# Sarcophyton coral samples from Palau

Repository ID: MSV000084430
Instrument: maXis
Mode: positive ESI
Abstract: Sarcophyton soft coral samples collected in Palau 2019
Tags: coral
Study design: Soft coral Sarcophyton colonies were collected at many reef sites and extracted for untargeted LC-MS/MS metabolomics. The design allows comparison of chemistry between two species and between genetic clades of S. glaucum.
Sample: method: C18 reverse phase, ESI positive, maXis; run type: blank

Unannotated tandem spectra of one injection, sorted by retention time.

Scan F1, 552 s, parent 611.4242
- top [over 50%]: 611.4232
- low [up to 5%]: 115.0806	162.8822	173.1306	184.8649	200.9319	231.1755	252.8568	284.8003

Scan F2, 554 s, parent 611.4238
- top [over 50%]: 611.4242
- low [up to 5%]: 173.1304	184.8654	200.9340	284.7993

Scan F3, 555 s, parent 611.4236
- top [over 50%]: 611.4225
- low [up to 5%]: 162.8809	184.8650	284.7980	336.9155

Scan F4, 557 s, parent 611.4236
- top [over 50%]: 611.4238
- low [up to 5%]: 184.8654	200.9324	284.8011

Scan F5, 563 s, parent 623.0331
- top [over 50%]: 540.0038	623.0323
- high [20 to 50%]: 477.9843	558.0137
- mid [5 to 20%]: 269.9202	331.9419	351.9502	393.9625	413.9683	415.9661	455.9833	457.9774	475.9890	541.0054
- low [up to 5%]: 184.8648	289.9280	411.9698	559.0202

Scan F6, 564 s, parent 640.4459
- top [over 50%]: 640.4462
- mid [5 to 20%]: 500.4781	518.4906
- low [up to 5%]: 80.9109	90.9420	109.0691	115.0795	162.8828	200.9320	226.9316	262.2361	263.2400	280.2482	284.8030	501.4816	519.4951	625.5107	638.1518

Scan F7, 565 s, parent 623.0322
- top [over 50%]: 540.0033	623.0316
- high [20 to 50%]: 393.9614	455.9822	477.9841	558.0160
- mid [5 to 20%]: 287.9319	289.9253	290.9156	331.9407	351.9496	352.9354	353.9448	413.9692	415.9660	457.9757	475.9901	541.0055

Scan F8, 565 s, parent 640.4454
- top [over 50%]: 640.4451
- mid [5 to 20%]: 518.4916
- low [up to 5%]: 71.0471	80.9121	173.1311	184.8659	185.1131	200.9321	252.8581	262.2349	280.2500	284.7980	286.8005	499.2692	500.4787	501.4764	519.4899	520.5052

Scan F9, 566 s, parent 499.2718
- top [over 50%]: 499.2692
- high [20 to 50%]: 184.8649
- mid [5 to 20%]: 158.9419	162.8848	252.8628	284.7983	285.8006	346.7755
- low [up to 5%]: 90.9425	134.9754	170.0061	302.8124	357.1853

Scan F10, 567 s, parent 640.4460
- top [over 50%]: 640.4456
- low [up to 5%]: 115.0818	162.8826	173.1293	184.8655	200.9292	262.2369	280.2550	284.8021	285.8006	302.8104	499.2708	500.4793	501.4842	518.4902	519.4925

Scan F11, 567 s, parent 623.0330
- top [over 50%]: 540.0039	623.0320
- high [20 to 50%]: 477.9858	558.0150
- mid [5 to 20%]: 290.9136	331.9440	351.9506	393.9634	413.9704	415.9667	455.9817	457.9756	475.9872	541.0055
- low [up to 5%]: 289.9305	559.0133

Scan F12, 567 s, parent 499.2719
- top [over 50%]: 499.2710
- mid [5 to 20%]: 184.8657	284.7998
- low [up to 5%]: 90.9419	137.0712	162.8822	226.9323	252.8594	346.7754

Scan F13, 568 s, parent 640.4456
- top [over 50%]: 640.4453
- low [up to 5%]: 173.1298	184.8707	262.2382	280.2458	284.7995	500.4825	518.4901	519.4910

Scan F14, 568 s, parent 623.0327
- top [over 50%]: 540.0047	623.0319
- high [20 to 50%]: 477.9858	558.0143
- mid [5 to 20%]: 331.9445	393.9626	413.9699	415.9659	455.9826	475.9909	541.0032
- low [up to 5%]: 289.9310	351.9503	373.9541	478.9860

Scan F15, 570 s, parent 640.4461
- top [over 50%]: 640.4455
- low [up to 5%]: 173.1295	200.9283	262.2343	280.2517	284.7964	500.4794	501.4875	518.4906	519.4988

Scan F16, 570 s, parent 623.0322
- top [over 50%]: 540.0038	623.0331
- high [20 to 50%]: 477.9860	558.0134
- mid [5 to 20%]: 331.9437	351.9488	353.9453	393.9625	413.9691	415.9646	455.9823	475.9886	541.0067
- low [up to 5%]: 269.9222	287.9350	289.9291	290.9134	457.9783

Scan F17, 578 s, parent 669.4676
- top [over 50%]: 669.4681
- mid [5 to 20%]: 284.7995
- low [up to 5%]: 90.9428	147.9870	148.9905	158.9371	173.1314	184.8671	226.9339	231.1749	285.7982	302.8153	339.1803	430.2753	446.7125	622.0329	666.4920	667.5181

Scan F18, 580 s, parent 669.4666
- top [over 50%]: 669.4667
- low [up to 5%]: 147.9866	162.8831	173.1284	184.8640	190.8823	226.9300	284.7991	285.8000	302.8125	339.1860	446.7254	622.0306	667.3951	667.5334

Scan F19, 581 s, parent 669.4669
- top [over 50%]: 669.4671
- low [up to 5%]: 115.0807	173.1319	226.9315	284.8008	285.8044	622.0269

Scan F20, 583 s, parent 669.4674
- top [over 50%]: 669.4663
- low [up to 5%]: 115.0802	173.1310	184.8648	200.9311	216.9032	226.9309	284.7994	429.2811	542.4798	622.0383

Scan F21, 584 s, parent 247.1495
- top [over 50%]: 124.0574
- high [20 to 50%]: 148.0590
- mid [5 to 20%]: 80.9113	107.0279	125.0595	165.0896	189.0960	212.8646
- low [up to 5%]: 83.0786	116.9555

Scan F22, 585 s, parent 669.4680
- top [over 50%]: 669.4672
- low [up to 5%]: 90.9416	115.0809	147.9847	158.9394	165.8987	173.1281	184.8645	200.9288	216.9053	226.9350	284.8009	285.7988	286.7956	302.8064	560.4971	622.0234	667.5139

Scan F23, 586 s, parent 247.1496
- top [over 50%]: 124.0574
- high [20 to 50%]: 148.0602
- mid [5 to 20%]: 107.0287	125.0588	165.0881	189.0936	202.1407
- low [up to 5%]: 80.9108

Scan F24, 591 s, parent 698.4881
- top [over 50%]: 698.4883
- mid [5 to 20%]: 158.9404
- low [up to 5%]: 173.1280	190.8767	226.9354	252.8532	277.1267	284.8002	326.8015	339.1742	342.7626	446.7111	546.6223	657.0280

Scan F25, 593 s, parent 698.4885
- top [over 50%]: 698.4888
- low [up to 5%]: 90.9394	115.0804	162.8819	184.8656	190.8801	200.9322	216.9019	226.9335	255.1291	282.7996	284.7997	342.7630	344.7577	362.2094	447.6989	448.7069	683.1855

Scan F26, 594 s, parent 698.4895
- top [over 50%]: 698.4891
- low [up to 5%]: 80.9139	115.0817	158.9419	173.1285	190.8801	191.8796	200.9307	208.8710	216.9013	226.9340	284.8019

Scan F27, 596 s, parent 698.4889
- top [over 50%]: 698.4884
- low [up to 5%]: 173.1304	184.8638	190.8799	191.8805	200.9344	214.1371	216.9044	218.9005	226.9335	243.9195	284.7993	342.2001	342.7556	352.7933	371.2334	569.3718	695.5084

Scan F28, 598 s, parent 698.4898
- top [over 50%]: 698.4886
- low [up to 5%]: 80.9121	83.0491	132.9595	158.9377	173.1307	190.8794	200.9314	214.1359	216.9011	226.9319	284.8004	345.7652	352.7872	369.7821	429.2801	446.7169	691.5428

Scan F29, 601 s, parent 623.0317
- top [over 50%]: 540.0035	623.0326
- high [20 to 50%]: 393.9621	477.9848	558.0156
- mid [5 to 20%]: 289.9290	291.9258	309.9366	331.9421	351.9502	395.9561	413.9697	415.9662	455.9815	475.9903	541.0059
- low [up to 5%]: 311.9337	457.9807

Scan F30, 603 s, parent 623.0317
- top [over 50%]: 540.0032	623.0323
- high [20 to 50%]: 477.9845	558.0143
- mid [5 to 20%]: 289.9282	331.9423	351.9482	353.9452	393.9619	413.9684	415.9678	455.9810	457.9808	475.9892	541.0062
- low [up to 5%]: 284.7990

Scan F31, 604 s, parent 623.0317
- top [over 50%]: 540.0028	623.0331
- high [20 to 50%]: 477.9843	558.0157
- mid [5 to 20%]: 331.9399	393.9619	413.9695	415.9666	455.9827	475.9900	541.0078
- low [up to 5%]: 267.9303	289.9269	351.9465	353.9432	373.9540	411.9754	457.9789

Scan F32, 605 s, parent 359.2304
- top [over 50%]: 359.2281
- mid [5 to 20%]: 90.9429	107.0551	145.0719	171.0962	184.8635	190.8781	213.1100	357.1895

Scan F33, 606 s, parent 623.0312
- top [over 50%]: 540.0052	623.0317
- high [20 to 50%]: 477.9863	558.0140
- mid [5 to 20%]: 289.9303	331.9429	351.9525	393.9614	413.9695	415.9648	455.9820	457.9777	475.9895	478.9763	541.0089
- low [up to 5%]: 158.9417	284.8015	349.9517

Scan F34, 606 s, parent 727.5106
- top [over 50%]: 727.5111
- low [up to 5%]: 90.9410	115.0799	119.0533	158.9397	173.1294	216.9035	226.9323	231.1786	284.8034	352.7883	383.3584	429.2727	547.3967	685.4406	686.4467	725.5270	725.5760

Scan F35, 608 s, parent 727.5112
- top [over 50%]: 727.5101
- low [up to 5%]: 90.9436	115.0788	119.0527	158.9366	173.1336	185.1090	190.8814	214.1367	216.9018	226.9340	284.7976	285.7994	352.7895	429.2757	685.4385	686.4556	725.5661

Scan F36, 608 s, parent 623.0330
- top [over 50%]: 540.0033	623.0323
- high [20 to 50%]: 475.9893	477.9846	558.0112
- mid [5 to 20%]: 287.9319	289.9282	331.9412	351.9497	393.9612	413.9675	415.9648	455.9809	541.0080
- low [up to 5%]: 158.9380	329.9498	457.9774

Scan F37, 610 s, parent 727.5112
- top [over 50%]: 727.5103
- low [up to 5%]: 117.0616	158.9373	173.1309	184.8635	190.8811	216.9059	223.8677	226.9307	231.1793	284.8000	320.8478	339.1766	352.7937	352.8908	647.4238	685.4360	686.4417

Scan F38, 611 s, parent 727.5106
- top [over 50%]: 727.5110
- low [up to 5%]: 107.9360	115.0444	158.9389	173.1301	200.9341	216.9022	226.9281	284.8001	337.1164	341.1866	342.7755	352.7899	352.8973	685.4325	686.4352	689.7178	725.4719

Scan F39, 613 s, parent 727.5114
- top [over 50%]: 727.5094
- mid [5 to 20%]: 158.9380	226.9294	685.4364	686.4446
- low [up to 5%]: 140.0375	184.8648	218.9035	233.8932	243.9223	289.1599	352.8854	353.7884	395.1295	558.4709	647.4219	725.6847

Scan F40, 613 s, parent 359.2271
- top [over 50%]: 359.2285
- high [20 to 50%]: 357.1946
- mid [5 to 20%]: 85.0086	90.9423	93.0374	158.9392	184.8662	339.1834

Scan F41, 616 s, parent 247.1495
- top [over 50%]: 124.0574
- high [20 to 50%]: 148.0589
- mid [5 to 20%]: 91.0198	135.9461	149.0564	165.0911
- low [up to 5%]: 107.0284	125.0600	205.0145

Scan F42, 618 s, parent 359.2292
- top [over 50%]: 359.2288
- high [20 to 50%]: 357.1944
- mid [5 to 20%]: 90.9422	107.0565	184.8658
- low [up to 5%]: 109.0708	190.8750

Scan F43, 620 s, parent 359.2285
- top [over 50%]: 359.2298
- mid [5 to 20%]: 158.9342	357.1618	357.1947	357.2390

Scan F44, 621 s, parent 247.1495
- top [over 50%]: 124.0572
- mid [5 to 20%]: 107.0300	118.9384	125.0584	135.9412	148.0608	165.0933
- low [up to 5%]: 119.9240	158.0316

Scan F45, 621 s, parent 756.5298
- top [over 50%]: 756.5319
- mid [5 to 20%]: 226.9330
- low [up to 5%]: 158.9366	173.1293	200.9298	216.9058	233.1579	254.8169	306.9303	352.7877	353.7921	355.1815	420.7807	592.3278	754.5550

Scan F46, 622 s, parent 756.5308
- top [over 50%]: 756.5328
- mid [5 to 20%]: 226.9317
- low [up to 5%]: 97.0683	158.9432	173.1317	174.1273	175.1260	185.1118	200.9283	216.9052	218.9012	243.1577	352.7891	352.8825	358.9673	409.1409	617.0814	754.4871

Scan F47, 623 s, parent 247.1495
- top [over 50%]: 124.0574
- high [20 to 50%]: 148.0599
- mid [5 to 20%]: 125.0631	135.9420	165.0878
- low [up to 5%]: 162.0752

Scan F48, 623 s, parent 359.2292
- top [over 50%]: 359.2317
- high [20 to 50%]: 357.1924
- mid [5 to 20%]: 90.9419	158.9360	184.8677	190.8815	222.9568	262.0864	357.1553

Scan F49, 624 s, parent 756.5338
- top [over 50%]: 756.5304
- mid [5 to 20%]: 226.9335
- low [up to 5%]: 80.9107	158.9398	173.1324	216.9058	243.1580	258.8682	352.8800	354.8909	355.1888	361.2291	406.3265	427.1998

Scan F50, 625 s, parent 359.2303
- top [over 50%]: 359.2291
- mid [5 to 20%]: 184.8660	357.1599	357.1950
- low [up to 5%]: 122.9492	131.0566	158.9395	211.0927	321.1376	357.2487

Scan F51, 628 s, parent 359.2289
- top [over 50%]: 359.2284
- high [20 to 50%]: 357.1911
- mid [5 to 20%]: 90.9404	143.0615	158.9398	226.9374
- low [up to 5%]: 184.8669	356.1753

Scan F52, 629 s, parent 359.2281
- top [over 50%]: 359.2302
- mid [5 to 20%]: 90.9422	184.8627	357.1950
- low [up to 5%]: 315.1404	357.2386

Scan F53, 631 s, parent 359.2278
- top [over 50%]: 359.2301
- high [20 to 50%]: 357.1940
- mid [5 to 20%]: 90.9418	133.0719	158.9399	184.8689	189.0268	357.1519

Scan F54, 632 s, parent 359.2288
- top [over 50%]: 359.2293
- high [20 to 50%]: 357.1911
- mid [5 to 20%]: 90.9427	158.9402

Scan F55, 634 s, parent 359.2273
- top [over 50%]: 359.2287
- high [20 to 50%]: 357.1954
- mid [5 to 20%]: 90.9435	158.9407	184.8672
- low [up to 5%]: 115.9345	135.0527

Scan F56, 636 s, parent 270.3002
- top [over 50%]: 270.2994
- high [20 to 50%]: 186.2003	226.2321
- mid [5 to 20%]: 102.0947	184.1788	187.2080	227.2373
- low [up to 5%]: 133.9533

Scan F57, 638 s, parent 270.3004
- top [over 50%]: 186.1997	270.2997
- high [20 to 50%]: 226.2359
- mid [5 to 20%]: 142.1301	187.2012	204.0413
- low [up to 5%]: 227.2343	254.2335

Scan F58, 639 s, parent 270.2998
- top [over 50%]: 270.2997
- high [20 to 50%]: 186.1983
- mid [5 to 20%]: 226.2334	268.2476
- low [up to 5%]: 254.2326

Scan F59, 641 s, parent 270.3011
- top [over 50%]: 270.2995
- high [20 to 50%]: 186.1998
- mid [5 to 20%]: 69.0316	226.2317
- low [up to 5%]: 184.1811	204.0402	227.1573	227.2374	268.2476

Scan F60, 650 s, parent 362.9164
- top [over 50%]: 90.9413	158.9382
- high [20 to 50%]: 226.9338
- mid [5 to 20%]: 80.9122	91.0183	121.0715	160.0582	231.0414	360.2346	361.1442	361.1834	361.2289
- low [up to 5%]: 107.0544
